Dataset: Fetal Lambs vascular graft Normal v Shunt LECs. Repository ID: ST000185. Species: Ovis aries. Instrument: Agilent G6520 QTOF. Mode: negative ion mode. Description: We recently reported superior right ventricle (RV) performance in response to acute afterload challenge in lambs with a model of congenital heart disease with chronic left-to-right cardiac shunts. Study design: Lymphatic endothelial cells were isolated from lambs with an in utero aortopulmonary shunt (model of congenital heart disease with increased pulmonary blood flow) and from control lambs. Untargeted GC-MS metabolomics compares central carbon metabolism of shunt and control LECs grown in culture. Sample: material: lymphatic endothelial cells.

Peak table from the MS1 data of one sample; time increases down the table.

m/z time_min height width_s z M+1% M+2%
1134.350 8.88 1.4e3 41 - - -
1142.203 8.90 3.4e3 26 - - -
1055.245 8.90 2.9e3 121 - - -
260.979 8.90 2.0e3 49 - - -
1136.348 8.90 1.9e3 54 - - -
732.619 8.90 1.3e3 18 - - -
965.350 8.90 1.3e3 80 - - -
1080.375 8.91 2.0e3 38 - - -
610.726 8.91 1.8e3 51 - - -
1008.011 8.91 1.8e3 88 - - -
556.759 8.91 1.7e3 57 - - -
262.976 8.91 1.5e3 13 - - -
964.458 8.91 1.3e3 12 - - -
880.365 8.93 4.1e3 165 - - -
1082.317 8.93 2.1e3 12 - - -
790.584 8.93 1.9e3 28 - - -
612.724 8.93 1.8e3 65 - - -
1145.506 8.93 1.8e3 29 - - -
1126.845 8.93 1.6e3 18 - - -
900.519 8.93 1.3e3 21 - - -
730.624 8.95 2.3e3 11 - - -
1112.247 8.95 1.9e3 17 - - -
907.415 8.95 1.5e3 8 - - -
704.489 8.95 1.5e3 49 - - -
846.548 8.95 1.4e3 44 - - -
498.810 8.95 1.3e3 9 - - -
1108.213 8.95 1.3e3 14 - - -
967.301 8.96 3.7e3 165 - - -
554.765 8.96 2.7e3 43 - - -
670.681 8.96 1.7e3 52 - - -
1081.304 8.96 1.3e3 25 - - -
844.558 8.96 1.2e3 41 - - -
1173.164 8.98 2.5e3 50 - - -
1140.309 8.98 2.2e3 22 - - -
681.500 8.98 2.2e3 144 - - -
968.821 8.98 1.6e3 15 - - -
192.882 8.98 1.6e3 69 - - -
318.938 8.98 1.5e3 31 - - -
819.482 8.98 1.4e3 34 - - -
962.464 8.98 1.3e3 29 - - -
849.419 8.98 1.3e3 15 - - -
1170.208 8.98 1.3e3 37 - - -
508.622 9.00 4.0e3 165 - - -
494.811 9.00 3.0e3 50 - - -
902.517 9.00 2.6e3 50 - - -
788.591 9.00 2.0e3 54 - - -
276.947 9.00 1.8e3 73 - - -
1078.387 9.00 1.7e3 63 - - -
733.539 9.00 1.5e3 15 - - -
492.812 9.00 1.5e3 42 - - -
672.675 9.00 1.4e3 65 - - -
498.800 9.00 1.3e3 42 - - -
1022.418 9.00 1.2e3 45 - - -
436.852 9.01 3.0e3 106 - - -
496.809 9.01 2.5e3 39 - - -
786.590 9.01 1.8e3 28 - - -
732.627 9.01 1.6e3 17 - - -
785.474 9.01 1.4e3 127 - - -
821.419 9.03 3.1e3 44 - - -
904.513 9.03 2.9e3 54 - - -
906.498 9.03 2.7e3 55 - - -
434.856 9.03 2.2e3 49 - - -
1083.266 9.03 1.8e3 17 - - -
1054.268 9.03 1.8e3 33 - - -
1105.539 9.03 1.6e3 82 - - -
995.338 9.03 1.5e3 15 - - -
1111.271 9.03 1.4e3 36 - - -
550.772 9.03 1.2e3 55 - - -
851.385 9.05 4.1e3 165 - - -
552.768 9.05 2.8e3 47 - - -
205.018 9.05 2.4e3 34 - - -
730.636 9.05 2.2e3 17 - - -
1124.864 9.05 1.3e3 49 - - -
305.217 9.06 2.6e3 110 - - -
438.850 9.06 2.2e3 66 - - -
707.485 9.08 2.9e3 95 - - -
728.642 9.08 2.3e3 55 - - -
726.645 9.08 1.6e3 54 - - -
1199.191 9.08 1.3e3 42 - - -
789.468 9.10 3.6e3 166 - - -
879.381 9.10 2.3e3 6 - - -
995.323 9.10 1.4e3 12 - - -
668.685 9.10 1.3e3 62 - - -
908.493 9.11 1.9e3 32 - - -
1198.213 9.11 1.4e3 37 - - -
1145.517 9.11 1.4e3 19 - - -
1084.890 9.11 1.3e3 59 - - -
708.484 9.13 2.6e3 165 - - -
684.496 9.13 1.9e3 162 - - -
650.524 9.15 4.5e3 165 - - -
1142.178 9.15 3.6e3 69 - - -
614.555 9.15 2.9e3 164 - - -
1025.270 9.15 2.0e3 92 - - -
1141.203 9.15 1.6e3 33 - - -
1069.555 9.15 1.4e3 76 - - -
422.795 9.15 1.3e3 12 - - -
1003.271 9.16 2.2e3 141 - - -
733.469 9.16 2.2e3 56 - - -
390.710 9.16 1.8e3 23 - - -
966.816 9.16 1.6e3 21 - - -
260.977 9.16 1.5e3 15 - - -
1128.188 9.16 1.3e3 17 - - -
1108.858 9.16 1.3e3 57 - - -
996.280 9.18 2.5e3 63 - - -
325.183 9.18 1.8e3 4 - - -
210.961 9.18 1.2e3 4 - - -
909.346 9.20 3.5e3 80 - - -
1068.223 9.20 1.8e3 122 - - -
945.313 9.20 1.6e3 73 - - -
592.566 9.20 1.6e3 136 - - -
968.990 9.20 1.5e3 12 - - -
965.825 9.20 1.4e3 51 - - -
1121.183 9.20 1.4e3 95 1 97 -
885.355 9.21 3.7e3 107 - - -
589.570 9.21 2.1e3 165 - - -
1106.203 9.21 1.9e3 136 - - -
799.416 9.21 1.7e3 159 - - -
791.457 9.23 4.0e3 166 - - -
1124.198 9.23 1.5e3 88 - - -
906.505 9.23 1.5e3 9 - - -
1164.173 9.23 1.3e3 6 - - -
450.664 9.25 2.1e3 165 - - -
787.470 9.26 2.7e3 159 - - -
915.333 9.26 2.7e3 166 - - -
742.454 9.26 2.0e3 165 - - -
626.536 9.26 1.6e3 165 - - -
1082.242 9.26 1.5e3 8 - - -
291.202 9.26 1.5e3 7 - - -
884.005 9.26 1.2e3 129 - - -
675.510 9.28 3.1e3 75 - - -
651.523 9.28 3.0e3 166 - - -
1145.499 9.28 1.9e3 49 - - -
964.319 9.28 1.6e3 24 - - -
975.289 9.28 1.4e3 111 - - -
682.499 9.30 4.3e3 166 - - -
908.349 9.30 4.2e3 166 - - -
1024.264 9.30 3.4e3 166 - - -
646.531 9.30 3.3e3 74 - - -
1174.153 9.30 2.8e3 166 1 105 93
879.365 9.30 2.4e3 73 - - -
332.750 9.30 2.3e3 161 - - -
1107.530 9.30 2.1e3 90 - - -
848.388 9.30 1.9e3 66 - - -
828.394 9.30 1.8e3 165 - - -
1088.873 9.30 1.8e3 61 3 214 -
887.352 9.30 1.6e3 45 1 55 -
1008.267 9.30 1.3e3 62 - - -
939.323 9.31 3.5e3 165 - - -
1031.249 9.31 3.4e3 165 - - -
943.315 9.31 3.3e3 134 - - -
1036.237 9.31 1.4e3 122 - - -
970.813 9.31 1.3e3 68 1 59 -
1056.238 9.33 3.9e3 166 - - -
1061.230 9.33 2.5e3 129 - - -
769.438 9.33 2.1e3 98 - - -
1126.847 9.33 1.8e3 45 - - -
588.571 9.33 1.8e3 117 - - -
311.168 9.33 1.8e3 24 - - -
1116.191 9.35 4.6e3 165 1 95 -
568.578 9.35 1.9e3 152 - - -
1067.557 9.35 1.9e3 103 - - -
214.836 9.35 1.9e3 129 - - -
390.707 9.35 1.8e3 7 - - -
1112.199 9.35 1.5e3 58 - - -
176.826 9.35 1.4e3 107 - - -
619.548 9.36 4.3e3 166 - - -
1143.175 9.36 3.5e3 165 - - -
938.325 9.36 2.5e3 165 - - -
305.218 9.36 1.9e3 51 - - -
937.326 9.36 1.5e3 68 - - -
1128.175 9.36 1.4e3 63 - - -
797.420 9.38 4.4e3 166 - - -
291.200 9.38 2.0e3 45 - - -
325.185 9.38 1.8e3 24 - - -
1141.177 9.38 1.6e3 55 - - -
995.284 9.38 1.5e3 59 - - -
1048.238 9.38 1.4e3 76 - - -
1183.476 9.38 1.2e3 16 - - -
1115.196 9.40 4.4e3 105 - - -
706.487 9.40 2.6e3 94 - - -
1146.833 9.40 1.6e3 74 - - -
1184.144 9.40 1.6e3 24 - - -
821.406 9.41 3.3e3 63 - - -
617.551 9.41 2.7e3 165 - - -
1092.201 9.41 2.2e3 162 - - -
1082.221 9.41 1.8e3 51 - - -
1085.547 9.41 1.8e3 134 - - -
1062.227 9.41 1.7e3 158 - - -
1165.478 9.41 1.3e3 6 - - -
1118.188 9.43 3.9e3 165 - - -
1060.229 9.43 3.6e3 166 - - -
1114.199 9.43 3.4e3 165 - - -
1113.196 9.43 2.3e3 55 - - -
1025.258 9.43 2.1e3 57 - - -
968.814 9.43 1.7e3 72 - - -
1008.266 9.43 1.2e3 48 - - -
855.377 9.45 4.3e3 166 - - -
768.438 9.45 3.3e3 165 - - -
886.353 9.45 2.4e3 165 - - -
1125.520 9.45 1.9e3 54 - - -
